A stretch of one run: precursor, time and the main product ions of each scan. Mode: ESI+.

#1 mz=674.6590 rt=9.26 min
m/z 639.618: 100; 359.343: 16; 674.651: 7

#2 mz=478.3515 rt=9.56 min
m/z 88.113: 100; 478.351: 48; 88.077: 42; 391.284: 7; 337.274: 4

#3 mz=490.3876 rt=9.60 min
m/z 490.389: 100; 100.113: 77; 430.091: 13; 83.085: 5; 473.257: 3

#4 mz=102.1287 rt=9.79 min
m/z 102.128: 100; 60.083: 45; 60.046: 43; 58.067: 25; 74.097: 14; 72.082: 4; 57.071: 2

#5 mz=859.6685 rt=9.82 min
m/z 859.677: 100; 647.497: 2; 555.434: 1; 800.530: 1; 184.072: 1; 856.885: 1; 781.560: 1; 829.650: 1; 676.535: 1

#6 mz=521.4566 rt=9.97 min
m/z 521.454: 100; 265.271: 27; 264.267: 24; 283.281: 4; 503.501: 3; 252.265: 3; 282.274: 3; 491.504: 3; 253.270: 2; 313.273: 2; 281.053: 1; 367.279: 1; 69.070: 1; 461.909: 1; 436.816: 1; 135.117: 1; 223.062: 1; 285.245: 1

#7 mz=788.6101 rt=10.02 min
m/z 788.613: 100; 184.073: 22; 185.077: 1

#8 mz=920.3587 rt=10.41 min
m/z 615.896: 100; 614.893: 81; 613.889: 32; 616.897: 5; 879.736: 5

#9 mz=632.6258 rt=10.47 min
m/z 632.632: 100; 264.267: 32; 614.620: 11; 282.280: 5; 602.620: 4; 278.284: 4; 252.267: 3; 630.606: 3; 614.898: 1; 368.384: 1; 555.267: 1; 266.276: 1

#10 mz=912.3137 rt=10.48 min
m/z 912.312: 100; 591.533: 34; 905.753: 28; 609.865: 24; 608.859: 22; 607.851: 20; 610.870: 14; 625.517: 12; 611.878: 11; 895.772: 11; 613.517: 7; 612.883: 6; 603.532: 4; 287.235: 3; 565.519: 3; 613.888: 3; 611.500: 3; 639.532: 3; 606.846: 3; 589.521: 2; 327.288: 2; 339.288: 2; 627.532: 2; 593.548: 2; 269.225: 2; 203.179: 2; 877.770: 2; 894.866: 1

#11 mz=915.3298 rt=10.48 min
m/z 915.333: 100; 611.878: 35; 610.872: 32; 612.883: 22; 613.890: 8; 609.865: 3; 614.892: 1

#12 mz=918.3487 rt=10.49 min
m/z 918.350: 100; 613.891: 87; 614.895: 11; 612.884: 11

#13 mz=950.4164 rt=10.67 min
m/z 950.405: 100; 645.945: 49; 613.888: 26; 646.948: 5; 644.939: 4; 614.890: 2; 612.883: 2

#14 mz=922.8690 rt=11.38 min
m/z 922.876: 100; 649.609: 34; 621.578: 14; 551.499: 13; 579.532: 8; 663.625: 6; 635.594: 4; 537.483: 4; 565.519: 3; 677.641: 3; 607.564: 2; 593.547: 2; 523.468: 1

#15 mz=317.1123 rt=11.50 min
m/z 317.113: 100; 256.962: 50; 274.967: 13; 258.995: 7; 205.195: 5; 197.048: 5; 88.115: 5; 98.977: 4; 149.021: 3; 80.946: 2

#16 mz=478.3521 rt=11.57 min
m/z 88.113: 100; 88.076: 18; 478.351: 17

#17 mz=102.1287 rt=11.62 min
m/z 102.128: 100; 60.083: 51; 60.047: 35; 58.067: 29; 74.098: 16; 72.082: 5; 57.072: 2

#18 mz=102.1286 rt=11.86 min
m/z 102.128: 100; 60.083: 46; 60.047: 43; 58.067: 30; 74.098: 16; 72.082: 5; 57.072: 2

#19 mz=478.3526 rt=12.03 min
m/z 88.113: 100; 88.076: 23; 478.351: 23

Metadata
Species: Ovis aries
Run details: material: plasma; treatment: gestational BPA; dose: medium
Title: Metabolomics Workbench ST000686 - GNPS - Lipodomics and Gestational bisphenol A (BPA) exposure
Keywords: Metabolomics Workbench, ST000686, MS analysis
